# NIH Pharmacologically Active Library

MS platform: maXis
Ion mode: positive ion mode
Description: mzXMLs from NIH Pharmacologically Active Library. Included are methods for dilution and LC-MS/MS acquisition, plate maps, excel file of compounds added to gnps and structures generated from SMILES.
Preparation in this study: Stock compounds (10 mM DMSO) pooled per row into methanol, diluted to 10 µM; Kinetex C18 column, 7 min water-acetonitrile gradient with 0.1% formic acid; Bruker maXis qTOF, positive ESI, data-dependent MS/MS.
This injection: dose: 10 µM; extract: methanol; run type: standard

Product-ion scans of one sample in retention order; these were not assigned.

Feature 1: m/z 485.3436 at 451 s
150.137	31
153.053	20
200.854	20
288.181	32
296.892	20
301.281	21
309.195	24
321.131	24
353.301	21
368.264	24
377.187	24
410.413	21
440.331	22
471.137	23
482.391	21
483.354	31
483.425	36
485.345	100

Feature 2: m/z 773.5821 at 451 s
162.830	16
163.114	19
164.115	13
184.888	13
203.141	13
212.981	17
216.112	13
219.173	100
220.181	12
266.129	12
300.187	13
307.884	13
327.976	16
380.278	15
394.929	14
537.800	13
771.493	14
773.586	71

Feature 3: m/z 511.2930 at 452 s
119.085	12
124.124	14
149.083	15
159.083	12
163.028	13
173.102	16
239.242	12
275.114	20
303.257	11
318.792	13
323.146	17
330.302	11
346.258	12
377.185	14
389.894	17
478.213	12
492.464	13
511.292	100

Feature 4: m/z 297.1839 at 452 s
90.977	33
117.047	34
140.986	22
142.173	21
178.075	30
181.028	21
184.109	100
184.888	22
185.112	26
198.118	29
200.208	41
212.139	23
224.165	28
227.122	26
234.122	25
252.123	23
254.197	23
266.133	22

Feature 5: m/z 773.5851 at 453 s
163.112	21
203.142	15
219.173	100
220.177	24
221.180	10
240.901	11
243.941	11
249.113	9
313.194	9
374.316	10
492.252	9
549.285	10
660.435	10
704.941	9
728.487	9
770.728	12
771.473	11
773.586	42

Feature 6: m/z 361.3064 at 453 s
110.091	41
122.094	40
135.114	36
144.080	38
149.024	100
161.123	59
168.084	47
173.080	46
174.103	47
185.051	40
190.132	47
214.990	44
245.105	48
253.132	38
273.183	38
316.181	37
321.156	42
340.236	45

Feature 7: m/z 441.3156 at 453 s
107.081	28
119.087	26
122.072	24
124.091	36
135.121	24
142.078	22
202.105	24
220.172	28
223.146	26
252.135	29
285.245	26
314.284	26
329.102	22
344.028	25
352.400	29
352.673	23
438.299	23
441.319	100

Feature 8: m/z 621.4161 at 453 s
102.086	22
136.123	23
160.096	22
168.939	25
184.894	25
204.134	22
266.139	27
424.450	27
454.204	22
472.234	24
511.309	25
516.193	21
573.367	22
579.459	24
618.889	22
619.394	34
619.436	23
621.417	100

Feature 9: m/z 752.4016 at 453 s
160.976	11
244.038	11
267.117	12
300.155	10
365.146	10
387.214	12
421.483	11
463.820	11
638.291	12
693.349	20
695.336	11
695.392	12
709.377	100
710.378	68
711.378	59
712.382	26
749.527	24
750.537	29

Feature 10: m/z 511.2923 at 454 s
117.086	26
120.082	30
149.122	26
151.126	32
173.135	38
198.957	25
201.995	25
224.105	27
254.076	27
275.028	27
275.113	66
276.117	37
336.798	30
433.251	35
460.782	28
469.357	27
474.304	27
511.292	100

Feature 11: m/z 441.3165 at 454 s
91.878	32
107.065	27
107.083	27
115.049	27
131.084	21
138.029	22
161.105	24
184.120	22
188.145	22
189.165	26
235.131	22
273.176	22
285.248	23
382.190	21
398.322	25
426.360	25
438.282	25
441.317	100

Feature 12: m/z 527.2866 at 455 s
119.065	40
122.094	38
153.088	40
187.104	35
219.136	35
231.211	30
322.202	34
362.231	44
380.223	32
395.289	31
397.310	31
489.285	31
508.876	31
510.502	31
513.407	31
525.326	31
525.390	61
527.283	100

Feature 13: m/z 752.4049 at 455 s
269.099	14
490.443	19
519.263	16
521.234	19
523.219	23
569.333	18
631.433	21
685.398	18
693.356	41
695.348	21
709.382	100
710.382	91
710.612	15
711.375	88
711.637	15
712.385	68
714.395	15
749.995	16

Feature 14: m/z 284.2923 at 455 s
93.055	16
109.068	15
122.105	16
156.085	18
158.867	19
168.084	14
169.092	14
179.083	16
182.100	25
184.104	15
185.116	25
196.113	22
197.115	18
198.124	14
212.145	17
225.143	16
266.272	16
284.294	100

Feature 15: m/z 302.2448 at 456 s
91.049	11
171.104	15
185.116	12
211.137	13
212.234	18
213.129	13
220.222	15
226.154	12
229.184	11
255.188	11
272.197	21
273.207	23
286.213	55
287.228	25
288.229	13
291.726	12
296.361	11
302.246	100

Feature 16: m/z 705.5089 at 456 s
82.982	19
109.101	17
124.104	16
147.089	16
187.133	19
301.146	17
340.358	17
343.014	17
407.286	18
479.269	17
607.395	17
611.406	21
645.376	29
664.385	18
672.402	17
684.315	17
685.940	23
705.512	100

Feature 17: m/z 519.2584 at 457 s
143.017	5
220.175	4
227.278	4
251.045	9
307.102	5
354.432	4
364.177	5
401.217	4
453.437	4
476.370	4
479.192	4
479.266	81
480.271	30
480.580	4
481.268	8
498.272	4
517.373	4
519.258	100

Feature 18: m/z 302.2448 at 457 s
146.152	3
174.090	6
196.229	3
196.921	3
212.236	6
230.153	6
231.152	4
232.164	4
256.168	4
258.181	4
259.197	4
270.183	4
272.199	12
273.205	4
286.215	68
287.218	20
288.226	13
302.246	100

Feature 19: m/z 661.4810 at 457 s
107.992	18
121.098	16
228.946	16
290.103	15
302.145	16
379.246	16
383.138	23
387.809	15
420.094	16
424.217	17
439.203	31
495.259	52
497.267	23
497.313	26
519.262	74
520.267	37
536.237	15
661.483	100

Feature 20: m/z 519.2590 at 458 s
132.089	4
163.084	5
187.076	4
187.894	4
251.041	6
263.163	4
293.213	3
307.104	4
363.164	7
363.327	4
406.286	5
447.300	4
479.265	21
503.214	7
503.251	6
517.369	14
517.445	4
519.259	100

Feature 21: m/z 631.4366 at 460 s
72.081	12
149.126	10
158.101	11
180.177	11
247.051	10
247.079	9
267.986	9
284.818	10
285.016	12
300.069	11
311.099	9
360.021	10
373.235	10
497.273	12
585.442	10
629.086	19
629.396	11
631.437	100

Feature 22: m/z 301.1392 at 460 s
84.121	32
91.053	33
130.074	48
154.062	31
184.114	41
185.117	61
187.111	48
198.126	34
212.236	100
237.089	38
242.132	32
242.191	31
244.019	37
259.175	33
285.726	32
286.218	94
287.225	35
299.210	44

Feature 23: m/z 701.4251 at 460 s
109.099	24
122.163	27
123.095	22
184.886	22
187.074	23
218.197	22
243.109	23
344.139	22
347.233	25
404.199	23
541.193	28
590.314	31
645.359	100
646.372	66
647.410	26
657.400	22
698.453	22
699.461	37

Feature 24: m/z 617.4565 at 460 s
145.100	75
174.150	65
188.960	71
242.957	68
296.100	64
351.198	68
386.333	64
418.134	65
464.129	65
497.274	100
507.135	68
516.238	64
516.338	68
579.469	87
601.519	67
614.520	78
615.467	80
617.456	74

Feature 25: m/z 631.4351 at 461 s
74.989	30
87.889	27
117.086	24
125.135	24
133.003	25
157.056	29
222.998	27
225.040	27
265.182	24
300.061	25
357.058	30
396.247	31
431.239	32
442.287	24
519.254	25
536.402	24
629.552	40
631.434	100

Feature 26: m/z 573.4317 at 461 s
116.938	19
119.098	21
193.194	20
228.149	19
264.185	21
282.826	20
302.273	20
348.190	24
450.467	22
487.367	19
519.258	21
546.941	24
554.560	21
570.374	36
570.848	27
571.431	22
571.497	50
573.431	100

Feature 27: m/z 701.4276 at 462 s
112.844	22
115.075	29
192.108	28
210.973	27
226.946	23
228.161	41
247.066	25
375.819	24
380.247	24
476.083	25
589.310	26
601.382	31
645.363	100
646.360	53
647.366	32
657.400	24
657.440	28
699.475	25

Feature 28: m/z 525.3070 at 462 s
121.087	17
150.821	23
150.916	15
160.114	18
184.885	25
230.156	19
247.160	16
257.278	15
275.117	70
276.151	15
293.121	18
380.243	16
381.346	16
481.282	21
482.333	26
506.292	18
523.391	23
525.304	100

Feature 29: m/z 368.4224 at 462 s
145.107	9
149.015	11
170.090	9
177.133	8
179.121	8
185.113	11
210.193	9
225.137	8
262.121	9
279.183	8
283.034	8
287.887	9
304.850	10
324.027	11
324.317	10
360.691	9
366.437	8
368.423	100

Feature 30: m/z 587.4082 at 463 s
101.059	11
109.075	14
184.894	10
247.990	15
285.279	12
300.149	10
307.116	13
442.426	10
519.254	14
520.248	18
522.294	11
524.355	12
533.829	13
542.407	10
542.908	11
585.368	12
585.506	16
587.411	100
